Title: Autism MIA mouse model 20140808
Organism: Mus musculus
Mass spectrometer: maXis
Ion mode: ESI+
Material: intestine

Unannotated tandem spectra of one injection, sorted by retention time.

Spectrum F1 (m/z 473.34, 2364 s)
**+++ [above 50% of base peak]** 473.34
**+ [below 10%]** 93.17, 120.99, 153.00, 233.93, 235.17, 263.13, 266.98, 277.35, 303.79, 402.27, 407.17, 412.30, 413.27, 422.19, 429.75, 434.28, 471.23, 471.29, 471.36, 473.07, 473.26

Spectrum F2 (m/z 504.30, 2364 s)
**+++ [above 50% of base peak]** 501.40, 502.37, 504.32
**++ [10-50%]** 162.85, 179.10, 184.07, 250.12, 251.03, 342.30, 361.28, 367.31, 415.27, 435.27, 447.32, 461.29, 461.32, 464.33, 465.22, 490.38, 501.38, 502.25, 504.25

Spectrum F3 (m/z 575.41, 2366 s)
**+++ [above 50% of base peak]** 184.07, 573.43, 575.41
**++ [10-50%]** 159.21, 184.10, 185.08, 211.06, 226.75, 273.88, 342.23, 345.19, 410.38, 429.50, 460.40, 472.53, 510.29, 517.41, 572.35, 572.53, 572.87, 573.56, 573.83

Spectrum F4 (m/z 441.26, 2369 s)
**+++ [above 50% of base peak]** 377.27, 441.26, 441.27, 441.31
**++ [10-50%]** 100.31, 185.07, 204.32, 260.75, 299.27, 325.22, 359.03, 359.25, 373.61, 379.09, 404.78, 437.80, 438.25, 439.23, 439.32, 439.39, 441.34, 441.42

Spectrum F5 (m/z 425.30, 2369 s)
**+++ [above 50% of base peak]** 405.18, 425.31
**++ [10-50%]** 71.45, 125.64, 133.09, 151.15, 174.34, 177.17, 244.88, 257.31, 326.34, 329.29, 338.03, 385.14, 385.18, 422.30, 422.35, 423.19, 423.27, 423.32, 425.21, 425.37

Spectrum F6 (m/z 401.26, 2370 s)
**+++ [above 50% of base peak]** 401.27
**++ [10-50%]** 137.05, 158.59, 188.11, 205.58, 216.13, 399.30
**+ [below 10%]** 141.09, 176.12, 184.08, 212.96, 283.26, 295.55, 307.88, 317.89, 349.50, 357.21, 360.16, 392.50, 398.26, 399.35, 401.14

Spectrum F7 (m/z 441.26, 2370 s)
**+++ [above 50% of base peak]** 377.27, 441.26, 441.31
**++ [10-50%]** 189.15, 225.73, 236.48, 282.59, 285.09, 285.23, 299.25, 308.17, 309.20, 371.27, 372.16, 376.33, 376.36, 377.31, 404.16, 425.36, 438.28, 438.78, 441.50

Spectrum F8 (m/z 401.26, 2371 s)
**+++ [above 50% of base peak]** 401.26
**++ [10-50%]** 162.40, 216.13, 291.15, 299.18, 357.20, 386.19, 399.20, 399.29, 401.35
**+ [below 10%]** 142.00, 148.07, 174.09, 215.11, 253.26, 285.21, 338.15, 362.90, 374.30, 388.19, 396.72, 399.39

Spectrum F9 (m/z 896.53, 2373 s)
**+++ [above 50% of base peak]** 146.98, 717.48
**++ [10-50%]** 109.11, 129.07, 147.02, 158.99, 165.00, 274.18, 446.27, 492.28, 514.24, 669.17, 695.51, 696.53, 698.53, 718.47, 808.62, 828.55, 837.11, 841.47, 842.48, 896.53

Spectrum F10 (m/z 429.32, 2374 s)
**+++ [above 50% of base peak]** 429.32
**++ [10-50%]** 429.26
**+ [below 10%]** 136.08, 141.39, 150.05, 159.66, 172.81, 176.73, 203.81, 226.95, 239.81, 263.64, 299.10, 301.14, 317.14, 328.27, 426.33, 426.97, 427.20, 427.28, 429.03, 429.37

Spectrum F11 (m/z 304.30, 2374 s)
**+++ [above 50% of base peak]** 304.30
**++ [10-50%]** 91.05, 212.24, 213.24, 260.28, 263.12, 304.35
**+ [below 10%]** 67.66, 121.69, 134.77, 150.58, 151.92, 157.09, 179.36, 207.11, 278.88, 288.00, 288.31, 289.89, 302.21, 302.25, 304.16

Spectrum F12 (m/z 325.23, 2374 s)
**+++ [above 50% of base peak]** 323.19, 325.23
**++ [10-50%]** 79.71, 136.07, 162.96, 163.96, 278.25, 284.95, 294.19, 307.14, 323.25, 325.19
**+ [below 10%]** 52.84, 181.17, 202.72, 238.68, 308.30, 322.37
